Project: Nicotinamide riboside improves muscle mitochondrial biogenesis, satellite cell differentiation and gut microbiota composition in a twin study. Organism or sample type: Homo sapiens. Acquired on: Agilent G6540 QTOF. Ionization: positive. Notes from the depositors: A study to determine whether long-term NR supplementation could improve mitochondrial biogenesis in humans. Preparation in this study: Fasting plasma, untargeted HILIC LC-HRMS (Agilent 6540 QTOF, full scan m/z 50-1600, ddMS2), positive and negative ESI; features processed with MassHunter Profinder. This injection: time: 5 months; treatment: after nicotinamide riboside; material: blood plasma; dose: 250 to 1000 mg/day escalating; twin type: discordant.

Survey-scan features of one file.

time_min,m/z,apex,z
11.06,213.146,5.7e2,-
11.06,566.570,5.0e2,-
11.06,211.089,5.0e2,-
11.06,440.356,3.8e2,-
11.07,385.349,8.4e2,-
11.07,211.168,5.3e2,-
11.08,356.316,5.4e2,-
11.08,240.085,4.1e2,-
11.08,311.185,4.1e2,-
11.08,208.169,4.0e2,-
11.09,422.348,6.7e2,-
11.09,138.103,4.3e2,-
11.09,272.257,3.8e2,-
11.10,153.137,3.9e2,-
11.11,396.353,4.6e2,-
11.11,169.125,4.4e2,-
11.12,352.325,6.3e2,-
11.12,225.121,4.6e2,-
11.12,147.055,3.8e2,-
11.12,116.070,3.8e2,-
11.13,309.298,8.6e2,-
11.13,243.132,7.1e2,-
11.13,268.227,6.2e2,-
11.13,688.519,5.9e2,-
11.13,110.060,4.6e2,-
11.14,354.338,7.3e2,-
11.14,319.285,7.1e2,-
11.14,408.333,5.5e2,-
11.15,337.324,8.1e2,-
11.15,363.311,7.1e2,-
11.15,256.265,6.4e2,-
11.15,216.196,6.0e2,-
11.15,440.358,5.7e2,-
11.15,240.197,5.0e2,-
11.15,563.467,4.5e2,-
11.16,230.174,7.7e2,-
11.16,234.096,5.2e2,-
11.16,157.171,4.0e2,-
11.17,385.352,8.4e2,-
11.17,306.278,6.0e2,-
11.17,322.286,4.8e2,-
11.18,226.179,1.9e3,-
11.18,600.468,1.5e3,-
11.18,234.222,9.5e2,-
11.18,234.098,5.0e2,-
11.18,364.310,4.9e2,-
11.18,379.327,4.5e2,-
11.19,227.172,1.3e3,-
11.19,218.077,7.5e2,-
11.19,283.282,4.9e2,-
11.20,199.128,7.1e2,-
11.20,313.329,6.2e2,-
11.20,352.321,6.2e2,-
11.20,325.201,6.1e2,-
11.20,334.313,5.6e2,-
11.20,759.571,4.6e2,-
11.20,484.396,4.3e2,-
11.20,266.171,4.0e2,-
11.21,272.257,5.1e2,-
11.22,283.179,6.0e2,-
11.22,133.076,4.8e2,-
11.22,169.086,4.2e2,-
11.22,150.075,3.9e2,-
11.22,107.070,3.9e2,-
11.23,297.241,4.8e2,-
11.23,454.374,4.6e2,-
11.23,256.227,3.9e2,-
11.24,347.316,6.1e2,-
11.24,452.354,4.7e2,-
11.25,760.579,5.3e2,-
11.25,200.200,4.5e2,-
11.25,782.568,4.0e2,-
11.25,784.581,4.0e2,-
11.26,139.050,9.1e2,-
11.26,366.373,8.6e2,-
11.26,251.186,6.3e2,-
11.26,251.155,6.2e2,-
11.26,89.059,5.2e2,-
11.26,311.186,4.9e2,-
11.26,369.347,4.5e2,-
11.27,409.371,1.2e3,-
11.27,365.345,9.1e2,-
11.27,758.569,8.1e2,-
11.27,172.133,7.7e2,-
11.27,440.381,5.3e2,-
11.27,528.431,5.2e2,-
11.27,711.208,5.2e2,-
11.27,223.217,5.1e2,-
11.28,601.469,6.2e2,-
11.28,300.205,6.0e2,-
11.28,659.513,5.3e2,-
11.28,157.170,4.1e2,-
11.29,206.191,6.9e2,-
11.29,306.280,5.7e2,-
11.29,396.352,5.2e2,-
11.29,629.501,4.3e2,-
11.30,234.220,8.4e2,-
11.30,72.044,8.0e2,-
11.30,213.143,7.8e2,-
11.30,454.371,5.9e2,-
11.30,410.349,5.8e2,-
11.30,347.312,4.8e2,-
11.30,280.240,4.4e2,-
11.30,572.455,3.9e2,-
11.32,300.203,6.4e2,-
11.32,289.293,6.4e2,-
11.32,171.101,4.6e2,-
11.32,252.122,4.3e2,-
11.32,198.187,3.9e2,-
11.33,209.162,6.4e2,-
11.33,283.173,4.6e2,-
11.33,161.071,4.5e2,-
11.34,675.676,7.7e2,-
11.34,195.183,6.1e2,-
11.34,123.055,5.7e2,-
11.34,147.054,5.3e2,-
11.34,153.139,4.9e2,-
11.34,645.498,3.9e2,-
11.34,163.131,3.8e2,-
11.35,239.082,1.2e3,-
11.35,425.366,1.1e3,-
11.35,152.118,7.7e2,-
11.35,245.194,7.1e2,-
11.35,226.123,6.3e2,-
11.35,228.230,3.9e2,-
11.36,203.064,1.2e3,-
11.36,251.184,7.0e2,-
11.36,279.159,4.6e2,-
11.37,372.274,8.8e2,-
11.37,462.320,6.0e2,-
11.37,454.379,4.8e2,-
11.37,157.171,3.9e2,-
11.38,409.371,9.7e2,-
11.38,147.983,8.4e2,-
11.38,337.328,5.5e2,-
11.38,138.103,5.3e2,-
11.38,242.217,5.2e2,-
11.38,708.512,4.0e2,-
11.38,514.413,3.9e2,-
11.39,62.929,7.8e2,-
11.39,356.314,4.4e2,-
11.39,166.122,4.1e2,-
11.39,280.239,4.1e2,-
11.40,234.098,6.5e2,-
11.40,406.203,5.5e2,-
11.40,255.205,5.5e2,-
11.40,223.219,4.7e2,-
11.40,408.328,4.0e2,-
11.40,140.125,4.0e2,-
11.40,476.302,3.9e2,-
11.41,262.253,8.0e2,-
11.41,181.168,6.8e2,-
11.41,172.132,5.4e2,-
11.41,164.143,5.3e2,-
11.41,349.295,4.9e2,-
11.42,243.207,1.1e3,-
11.42,213.196,6.6e2,-
11.42,208.169,6.5e2,-
11.42,408.332,5.6e2,-
11.42,137.071,5.5e2,-
11.42,251.154,4.9e2,-
11.42,161.071,4.4e2,-
11.43,294.206,5.7e2,-
11.43,288.253,5.2e2,-
11.44,410.348,7.1e2,-
11.44,107.070,4.5e2,-
11.44,225.123,4.1e2,-
11.45,541.451,8.6e2,-
11.45,279.160,6.2e2,-
11.45,313.328,5.5e2,-
11.46,199.130,1.2e3,-
11.46,305.268,4.9e2,-
11.46,703.537,4.8e2,-
11.46,542.429,4.7e2,-
11.46,421.352,4.7e2,-
11.46,383.398,4.3e2,-
11.46,508.547,4.0e2,-
11.47,114.055,8.3e2,-
11.47,242.222,4.2e2,-
11.48,92.933,7.3e2,-
11.48,300.200,7.1e2,-
11.48,183.102,4.6e2,-
11.48,213.143,4.5e2,-
11.48,358.366,4.1e2,-
11.48,355.338,4.0e2,-
11.49,172.170,6.2e2,-
11.49,396.351,5.8e2,-
11.49,454.379,5.2e2,-
11.49,167.115,4.1e2,-
11.50,257.222,1.1e3,-
11.50,133.075,6.7e2,-
11.50,392.342,4.9e2,-
11.50,311.189,4.2e2,-
11.51,665.455,6.6e2,-
11.51,508.540,3.9e2,-
11.52,111.091,7.0e2,-
11.52,133.079,5.5e2,-
11.53,453.344,4.7e2,-
11.53,716.549,4.1e2,-
11.54,337.328,8.3e2,-
11.54,372.347,7.2e2,-
11.54,209.160,6.9e2,-
11.54,243.135,6.6e2,-
11.54,256.226,5.3e2,-
11.54,201.101,5.2e2,-
11.54,392.291,4.8e2,-
11.54,198.159,4.6e2,-
11.54,208.170,4.6e2,-
11.54,396.358,4.4e2,-
11.54,297.247,4.4e2,-
11.54,198.184,4.3e2,-
11.54,226.122,3.9e2,-
11.54,178.124,3.8e2,-
11.55,288.254,6.1e2,-
11.55,379.313,4.8e2,-
11.55,466.370,4.8e2,-
11.55,356.075,4.0e2,-
11.56,211.170,5.9e2,-
11.56,298.048,4.1e2,-
11.57,440.383,6.3e2,-
11.57,229.120,4.3e2,-
11.58,218.076,7.2e2,-
11.58,283.280,5.8e2,-
11.58,225.196,4.9e2,-
11.58,172.097,4.8e2,-
11.58,235.132,4.7e2,-
11.58,305.268,4.6e2,-
11.59,152.116,8.2e2,-
11.59,142.123,4.8e2,-
11.59,123.055,4.5e2,-
11.60,306.278,4.9e2,-
11.60,408.329,4.9e2,-
11.60,255.208,4.9e2,-
11.60,629.505,4.5e2,-
11.60,226.121,4.0e2,-
11.61,237.232,8.0e2,-
11.61,396.337,5.2e2,-
11.61,252.208,4.9e2,-
11.61,172.133,4.5e2,-
11.62,394.165,9.9e2,1
11.62,365.345,8.5e2,-
11.62,206.190,7.6e2,-
11.62,114.056,7.3e2,-
11.62,453.344,5.3e2,-
11.62,311.185,4.5e2,-
11.62,141.103,4.5e2,-
11.63,746.562,6.2e2,-
11.63,74.096,6.1e2,-
11.63,223.216,4.7e2,-
11.63,240.154,4.6e2,-
11.63,256.228,4.1e2,-
11.64,322.284,1.0e3,-
11.64,121.089,4.6e2,-
11.64,256.177,4.2e2,-
11.65,378.325,9.8e2,-
11.65,277.196,7.0e2,-
11.65,89.060,6.5e2,-
11.65,528.432,5.4e2,-
11.65,138.100,4.9e2,-
11.65,133.076,4.8e2,-
11.65,392.286,4.5e2,-
11.65,272.258,4.3e2,-
11.66,234.096,7.5e2,-
11.66,223.989,6.4e2,-
11.66,343.296,6.2e2,-
11.66,672.525,6.1e2,-
11.66,216.194,5.6e2,-
11.66,85.076,5.6e2,-
11.66,396.359,4.6e2,-
11.66,185.164,4.4e2,-
11.66,364.304,4.4e2,-
11.66,152.102,4.4e2,-
11.66,294.253,3.9e2,-
11.66,300.289,3.9e2,-
11.67,228.232,4.9e2,-
11.68,213.143,7.8e2,-
11.68,176.143,7.4e2,-
11.68,251.155,7.1e2,-
11.68,440.358,5.3e2,-
11.68,227.210,4.9e2,-
11.68,382.331,4.4e2,-
11.69,422.350,5.9e2,-
11.69,297.247,5.6e2,-
11.69,366.316,5.0e2,-
11.69,352.319,4.3e2,-
11.69,272.223,4.2e2,-
11.70,239.149,1.4e3,-
11.70,306.277,5.7e2,-
11.70,208.168,4.8e2,-
11.70,235.130,4.6e2,-
11.70,367.375,3.9e2,-
11.71,325.201,9.3e2,-
11.71,566.569,4.3e2,-
11.71,392.293,4.3e2,-
11.71,211.107,3.8e2,-
11.72,283.175,7.2e2,-
11.72,300.203,6.9e2,-
11.72,237.231,6.2e2,-
11.72,111.055,5.7e2,-
11.72,172.098,4.4e2,-
11.72,604.388,4.3e2,-
11.72,150.076,4.2e2,-
11.72,197.130,4.1e2,-
11.72,209.199,3.8e2,-
11.73,193.142,7.8e2,-
11.73,178.158,6.2e2,-
11.73,312.161,6.2e2,-
11.73,149.071,5.5e2,-
11.73,422.343,5.3e2,-
11.73,169.086,4.7e2,-
11.74,195.148,1.5e3,-
11.74,616.478,4.1e2,-
11.75,337.327,1.1e3,-
11.75,181.169,7.5e2,-
11.75,156.138,5.1e2,-
11.75,128.107,4.9e2,-
11.75,410.348,4.0e2,-
11.76,586.455,4.3e2,-
11.76,290.287,4.3e2,-
11.76,121.088,4.2e2,-
11.76,288.249,4.2e2,-
11.77,322.283,8.8e2,-
11.77,245.193,7.0e2,-
11.77,319.283,5.7e2,-
11.77,234.099,5.3e2,-
11.77,170.154,5.2e2,-
11.77,145.076,5.0e2,-
11.77,223.993,4.7e2,-
11.77,454.384,4.0e2,-
11.77,116.070,3.9e2,-
11.78,366.370,6.1e2,-
11.78,542.427,5.5e2,-
11.78,167.116,5.5e2,-
11.78,144.138,4.5e2,-
11.78,196.153,4.0e2,-
11.79,152.117,8.6e2,-
11.79,181.167,6.4e2,-
11.79,341.133,4.9e2,-
11.80,227.171,1.9e3,-
11.80,243.207,8.2e2,-
11.80,313.330,5.0e2,-
11.80,196.125,3.9e2,-
11.81,557.448,7.4e2,-
11.81,528.433,4.6e2,-
11.82,410.345,6.4e2,-
11.82,708.510,5.5e2,-
11.83,484.402,4.5e2,-
11.83,171.103,4.5e2,-
11.83,110.060,4.2e2,-
11.84,172.133,5.8e2,-
11.84,383.397,4.2e2,-
11.85,349.294,5.6e2,-
11.85,235.133,5.2e2,-
11.85,508.544,4.1e2,-
11.85,716.551,3.9e2,-
11.87,242.220,8.6e2,-
11.87,454.375,5.7e2,-
11.87,496.340,5.5e2,-
11.87,542.433,5.4e2,-
11.88,169.133,4.6e2,-
11.89,213.145,7.7e2,-
11.89,224.127,5.0e2,-
11.89,169.087,4.2e2,-
11.89,255.202,3.7e2,-
11.90,600.465,1.6e3,-
11.90,237.233,9.1e2,-
11.90,153.138,6.9e2,-
11.90,381.343,6.1e2,-
11.90,230.175,5.7e2,-
11.91,159.158,1.3e3,-
11.91,392.287,4.3e2,-
11.91,59.060,3.8e2,-
11.92,234.098,8.2e2,-
11.92,410.350,5.2e2,-
11.92,150.076,5.1e2,-
11.92,297.242,5.1e2,-
11.92,270.276,4.0e2,-
11.93,282.278,1.1e3,-
11.93,716.546,4.4e2,-
11.93,318.024,4.3e2,-
11.93,147.056,4.1e2,-
11.94,209.164,8.0e2,-
11.94,223.216,6.2e2,-
11.94,319.288,5.6e2,-
11.95,137.070,8.9e2,-
11.95,309.298,7.5e2,-
11.95,167.154,4.2e2,-
11.96,312.159,5.9e2,-
11.96,178.125,4.6e2,-
11.96,223.988,4.5e2,-
11.96,392.291,3.9e2,-
11.97,279.160,6.0e2,-
11.97,199.180,5.6e2,-
11.97,711.207,5.3e2,-
11.97,110.060,4.6e2,-
11.97,250.178,4.0e2,-
11.97,367.374,3.7e2,-
11.98,344.227,7.0e2,-
11.98,226.121,6.0e2,-
11.98,89.060,5.7e2,-
